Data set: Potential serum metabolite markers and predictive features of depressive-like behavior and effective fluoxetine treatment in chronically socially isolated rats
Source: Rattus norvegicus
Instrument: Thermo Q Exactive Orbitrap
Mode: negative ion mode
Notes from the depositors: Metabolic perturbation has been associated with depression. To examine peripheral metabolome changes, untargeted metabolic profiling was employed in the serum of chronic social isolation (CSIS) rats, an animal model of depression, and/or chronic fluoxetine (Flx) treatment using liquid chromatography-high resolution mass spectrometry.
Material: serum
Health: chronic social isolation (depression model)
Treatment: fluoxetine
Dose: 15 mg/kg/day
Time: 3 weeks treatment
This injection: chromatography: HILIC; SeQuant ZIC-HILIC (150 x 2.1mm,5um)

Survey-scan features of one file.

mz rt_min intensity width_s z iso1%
89.0032 25.62 5.4e4 23 - -
89.0339 25.62 4.2e4 23 - -
80.9172 25.62 9.4e3 179 - -
141.9137 25.62 7.1e3 56 - -
224.9998 25.68 2.7e4 255 - -
210.8678 25.68 1.4e4 79 - -
129.0570 25.73 3.2e5 30 - -
89.0025 25.73 6.1e4 76 - -
273.9268 25.73 6.8e3 33 - -
126.9374 25.79 2.5e5 26 - -
86.0002 25.79 1.9e5 60 - -
201.0387 25.79 9.5e4 255 - -
145.0518 25.79 3.8e4 50 - -
282.9576 25.79 9.3e3 133 - -
162.0206 25.79 7.7e3 136 - -
116.0447 25.79 7.6e3 53 - -
89.0479 25.84 4.9e4 17 - -
123.9033 25.95 7.0e3 40 - -
181.0727 25.95 6.8e3 60 - -
235.9264 26.01 6.7e4 20 - -
325.1842 26.01 6.8e3 46 - -
89.0470 26.06 5.0e4 17 - -
214.9710 26.06 8.6e3 139 - -
61.9897 26.06 6.7e3 17 - -
337.0129 26.12 1.3e4 126 - -
112.0054 26.17 7.9e3 46 - -
146.9842 26.23 5.7e4 400 - -
292.9865 26.23 1.4e4 96 - -
112.0417 26.23 8.6e3 63 - -
77.0154 26.28 1.1e4 33 - -
156.0062 26.28 7.3e3 93 - -
129.0570 26.34 2.9e5 17 - -
235.9538 26.34 1.6e4 70 - -
89.0077 26.34 1.6e4 50 - -
172.9864 26.34 6.7e3 100 - -
89.0473 26.39 5.7e4 43 - -
172.9586 26.39 1.5e4 89 - -
75.0090 26.50 2.6e5 23 - -
66.0097 26.50 7.2e4 116 - -
89.0031 26.50 5.4e4 37 - -
77.0157 26.50 9.4e3 30 - -
91.0293 26.56 1.8e5 57 - -
269.0253 26.56 1.7e4 133 - -
208.9351 26.62 1.3e4 90 - -
92.0350 26.67 4.7e5 20 - -
66.0097 26.73 7.8e4 13 - -
89.0147 26.73 2.5e4 20 - -
101.0254 26.78 1.4e5 50 - -
137.0256 26.78 4.8e4 27 - -
178.8160 26.78 7.6e3 119 - -
185.8966 26.78 7.1e3 17 - -
103.0411 26.84 2.9e5 63 - -
132.8691 26.84 2.6e5 153 - -
141.8691 26.84 2.0e5 30 - -
235.9265 26.84 2.6e4 13 - -
75.0090 26.89 2.3e5 30 - -
89.0477 26.89 5.2e4 17 - -
171.9479 26.89 2.1e4 133 - -
123.0213 26.89 8.6e3 204 - -
148.9811 26.95 2.1e4 180 - -
165.8375 26.95 1.7e4 70 - -
206.7896 26.95 9.7e3 60 - -
160.8502 26.95 9.4e3 43 - -
95.0257 26.95 7.0e3 107 - -
75.0089 27.00 2.5e5 13 - -
128.9342 27.00 1.6e5 13 - -
89.0468 27.06 4.7e4 13 - -
162.8468 27.06 1.2e4 30 - -
149.9981 27.12 8.3e3 30 - -
89.0341 27.17 2.3e4 17 - -
89.0135 27.17 1.6e4 23 - -
141.8691 27.23 2.8e5 23 - -
129.0570 27.23 2.7e5 30 - -
126.9372 27.23 2.7e5 30 - -
118.9054 27.23 1.3e5 73 - -
116.9085 27.23 1.2e5 43 - -
89.0030 27.23 5.3e4 37 - -
162.8473 27.23 1.4e4 46 - -
160.8501 27.23 1.2e4 40 - -
77.0156 27.23 8.6e3 37 - -
158.8477 27.28 1.1e5 140 - -
66.0097 27.28 9.0e4 37 - -
89.0480 27.28 4.1e4 13 - -
159.8796 27.34 2.1e5 120 1 3
91.0294 27.34 1.7e5 33 - -
166.8341 27.34 5.4e4 163 - -
137.0255 27.34 4.0e4 20 - -
140.9873 27.34 3.1e4 87 - -
157.8843 27.34 1.3e4 113 - -
89.0340 27.39 3.2e4 46 - -
89.0151 27.39 2.9e4 30 - -
84.9436 27.45 6.9e3 117 - -
129.0572 27.50 2.5e5 23 - -
121.9454 27.50 3.1e4 113 - -
139.8740 27.50 2.2e4 113 - -
190.8594 27.56 1.7e4 100 - -
162.8329 27.56 1.3e4 110 - -
315.8332 27.61 1.3e4 56 - -
128.9343 27.67 1.6e5 30 - -
66.0097 27.67 9.3e4 23 - -
207.8373 27.67 1.6e4 117 - -
317.8301 27.67 1.0e4 87 - -
86.0002 27.72 2.6e5 96 - -
223.8399 27.72 1.3e4 50 - -
160.8511 27.72 8.6e3 44 - -
213.8842 27.72 7.7e3 97 - -
187.8531 27.72 7.0e3 27 - -
92.0351 27.78 4.2e5 114 - -
141.8691 27.78 3.6e5 37 - -
143.8662 27.78 2.2e5 110 - -
191.8559 27.78 1.3e5 107 - -
185.8664 27.78 6.8e4 110 - -
163.8406 27.78 3.9e4 127 - -
145.8633 27.78 3.6e4 100 - -
163.8739 27.78 2.2e4 100 - -
162.8473 27.78 1.0e4 47 - -
144.9443 27.78 9.7e3 47 - -
170.8850 27.78 9.4e3 60 - -
77.0156 27.78 7.1e3 23 - -
205.9398 27.78 7.1e3 111 - -
214.8806 27.83 2.8e5 73 - -
75.0090 27.83 2.0e5 10 - -
216.8772 27.83 8.3e4 73 - -
186.8984 27.83 2.9e4 73 - -
168.8879 27.83 2.4e4 77 - -
212.8852 27.83 1.7e4 63 - -
103.9212 27.83 9.9e3 77 - -
90.9340 27.83 8.6e3 60 - -
215.8809 27.83 8.4e3 80 - -
87.0081 27.89 1.3e4 27 - -
161.8768 27.95 1.1e5 37 - -
66.0097 27.95 8.7e4 27 - -
89.0144 27.95 2.2e4 47 - -
142.8696 27.95 9.4e3 70 - -
77.0157 27.95 8.1e3 74 - -
325.7324 27.95 7.3e3 114 - -
209.8342 27.95 7.0e3 94 - -
86.0002 28.00 2.2e5 27 - -
75.0090 28.00 2.0e5 30 - -
253.8269 28.00 2.6e4 104 - -
261.8130 28.00 2.1e4 84 - -
224.8274 28.00 2.1e4 67 - -
213.8899 28.00 2.0e4 108 - -
205.8402 28.00 1.7e4 90 - -
215.8865 28.00 1.0e4 107 - -
125.8744 28.06 4.8e4 110 - -
188.8954 28.06 9.3e3 80 - -
182.8974 28.06 6.8e3 54 - -
122.8955 28.11 1.1e5 80 - -
89.0028 28.11 4.9e4 57 - -
126.0209 28.11 3.2e4 30 - -
124.8925 28.11 2.9e4 64 - -
89.0354 28.11 2.8e4 20 - -
241.8992 28.11 2.8e4 47 - -
128.0115 28.11 9.3e3 24 - -
139.9043 28.11 7.0e3 151 - -
89.0422 28.17 8.2e3 70 - -
89.0063 28.17 7.8e3 34 - -
89.0038 28.23 3.1e4 13 - -
69.0094 28.23 1.5e4 265 - -
207.9191 28.23 1.4e4 54 - -
123.9032 28.23 8.2e3 157 - -
265.8508 28.23 7.8e3 97 - -
112.0054 28.23 7.3e3 61 - -
89.0340 28.28 3.4e4 13 - -
260.8158 28.28 9.6e3 100 - -
257.8194 28.39 4.7e5 94 - -
255.8223 28.39 4.6e5 94 - -
259.8161 28.39 1.4e5 101 - -
201.8027 28.39 1.0e5 78 - -
178.8813 28.39 9.0e4 44 - -
219.8458 28.39 6.7e4 104 - -
193.8161 28.39 5.4e4 74 - -
221.8429 28.39 5.0e4 94 - -
137.0256 28.39 4.3e4 74 - -
145.0518 28.39 4.1e4 128 - -
180.8798 28.39 3.6e4 40 - -
256.8221 28.39 3.5e4 87 - -
163.9093 28.39 3.4e4 110 - -
258.8189 28.39 2.9e4 90 - -
127.8715 28.39 2.8e4 114 - -
222.8303 28.39 2.3e4 94 - -
186.9152 28.39 1.9e4 54 - -
137.9063 28.39 1.7e4 80 - -
165.9069 28.39 1.6e4 177 - -
188.9135 28.39 8.3e3 81 - -
201.0233 28.39 6.9e3 67 - -
203.7996 28.39 6.7e3 108 - -
183.8988 28.45 1.3e4 147 - -
186.8649 28.45 9.3e3 147 - -
86.0001 28.56 2.2e5 13 - -
103.0411 28.56 1.9e5 13 - -
89.0478 28.56 3.6e4 24 - -
243.8993 28.56 3.5e4 98 - -
245.8947 28.56 1.6e4 95 - -
218.8769 28.56 1.0e4 101 - -
185.8965 28.56 7.4e3 107 - -
86.0002 28.62 2.9e5 68 - -
83.0255 28.62 1.0e5 225 - -
121.9454 28.62 5.2e4 74 - -
150.9989 28.62 3.7e4 211 - -
191.1085 28.62 1.0e4 13 - -
323.7355 28.62 9.2e3 101 - -
218.8177 28.62 6.9e3 64 - -
116.9085 28.67 1.3e5 44 - -
138.0320 28.67 3.4e4 107 - -
89.0159 28.67 2.5e4 47 - -
216.8809 28.67 1.1e4 64 - -
103.0411 28.73 1.8e5 37 - -
148.9811 28.73 1.9e4 190 - -
75.0090 28.79 1.6e5 20 - -
89.0424 28.79 7.5e3 54 - -
262.8831 28.79 7.0e3 136 - -
128.9343 28.84 1.6e5 122 - -
118.9054 28.84 1.3e5 64 - -
66.0097 28.84 1.1e5 51 - -
89.0472 28.84 3.9e4 41 - -
89.0175 28.84 2.1e4 47 - -
230.9971 28.84 2.0e4 58 - -
240.9791 28.84 1.9e4 13 - -
200.8061 28.84 9.3e3 78 - -
164.8400 28.84 8.8e3 58 - -
159.8461 28.90 8.8e3 115 - -
90.0104 28.90 8.8e3 51 - -
347.8606 28.90 7.2e3 125 - -
89.0341 29.12 1.8e4 54 - -
244.9681 29.24 6.8e3 78 - -
75.0090 29.29 1.2e5 48 - -
134.8959 29.29 6.9e4 58 - -
138.0320 29.29 3.5e4 82 - -
118.9054 29.35 1.3e5 31 - -
66.0097 29.35 9.0e4 20 - -
89.0029 29.52 3.3e4 95 - -
92.0352 29.58 2.4e5 17 - -
94.9258 29.58 8.1e4 91 - -
144.9246 29.58 3.3e4 88 - -
89.0223 29.63 9.9e4 62 - -
91.0294 29.63 9.2e4 27 - -
132.8691 29.63 8.4e4 31 - -
137.0257 29.69 2.3e4 126 - -
118.9054 29.75 1.2e5 24 - -
89.0279 29.75 9.1e4 48 - -
66.0097 29.75 6.7e4 27 - -
115.9221 29.75 5.7e4 75 - -
89.0016 29.75 1.2e4 14 - -
90.0284 29.80 4.1e5 17 - -
92.0351 29.80 2.1e5 42 - -
86.0002 29.80 2.0e5 21 - -
88.9888 29.86 7.4e3 27 - -
150.8877 29.92 1.3e4 194 - -
116.9299 29.98 1.3e5 126 - -
91.0043 30.04 3.5e5 119 - -
87.0094 30.04 3.5e5 21 - -
103.0411 30.04 8.4e4 38 - -
145.0518 30.04 3.3e4 17 - -
90.0284 30.09 4.1e5 24 - -
120.9025 30.09 4.6e4 219 - -
87.0094 30.15 3.7e5 10 - -
86.0002 30.15 2.4e5 24 - -
75.0090 30.15 1.0e5 80 - -
66.0097 30.15 7.3e4 21 - -
89.0473 30.15 2.4e4 55 - -
89.0036 30.15 1.4e4 14 - -
92.9287 30.27 1.5e5 109 - -
94.9258 30.27 1.0e5 42 - -
89.0342 30.27 1.4e4 45 - -
121.9454 30.33 8.3e4 138 - -
66.0097 30.38 7.1e4 14 - -
129.0573 30.50 8.6e4 21 - -
86.0002 30.56 2.3e5 25 1 1
134.8959 30.56 1.5e5 24 - -
132.8691 30.56 1.3e5 63 - -
66.0097 30.56 7.5e4 31 - -
125.9301 30.56 2.2e4 234 - -
92.0351 30.62 1.7e5 67 - -
92.9287 30.62 1.7e5 28 - -
138.0320 30.62 3.7e4 63 - -
89.0477 30.74 2.0e4 35 - -
89.0155 30.74 1.3e4 35 - -
152.8847 30.79 1.1e4 190 - -
115.9220 30.91 9.7e4 70 - -
129.0570 30.91 8.8e4 42 - -
89.0029 30.91 1.9e4 35 - -
88.9888 31.03 8.7e3 95 - -
86.0002 31.20 2.5e5 32 1 1
89.0346 31.20 1.1e4 74 - -
126.9372 31.26 1.8e5 120 - -
83.0255 31.26 9.7e4 32 - -
66.0097 31.26 8.6e4 21 - -
103.0411 31.26 6.5e4 60 - -
89.0021 31.26 1.6e4 21 - -
121.9454 31.32 7.6e4 18 - -
116.9087 31.38 1.1e5 25 - -
87.0094 31.50 3.0e5 35 - -
118.9054 31.50 1.6e5 133 - -
71.0139 31.50 2.7e4 14 - -
134.8959 31.56 1.3e5 67 - -
75.0090 31.56 8.8e4 81 - -
89.0279 31.56 6.8e4 60 - -
132.8693 31.61 1.4e5 21 - -
129.0570 31.61 8.2e4 32 - -
121.9453 31.68 7.9e4 39 - -
89.0159 31.68 1.3e4 35 - -
91.0043 31.91 3.5e5 28 - -
90.0284 31.91 3.2e5 67 - -
87.0094 31.91 2.9e5 28 - -
86.0002 31.91 2.6e5 42 - -
137.0257 31.91 1.6e4 42 - -
115.9220 31.97 1.1e5 63 - -
134.8959 32.03 1.1e5 35 - -
61.9901 32.26 8.2e3 18 - -
112.9871 32.32 2.0e5 28 - -
89.0340 32.44 1.1e4 25 - -
103.0411 32.50 5.4e4 39 - -
89.0021 32.50 1.6e4 21 - -
144.9246 32.61 6.3e4 165 - -
126.9372 32.73 1.6e5 21 - -
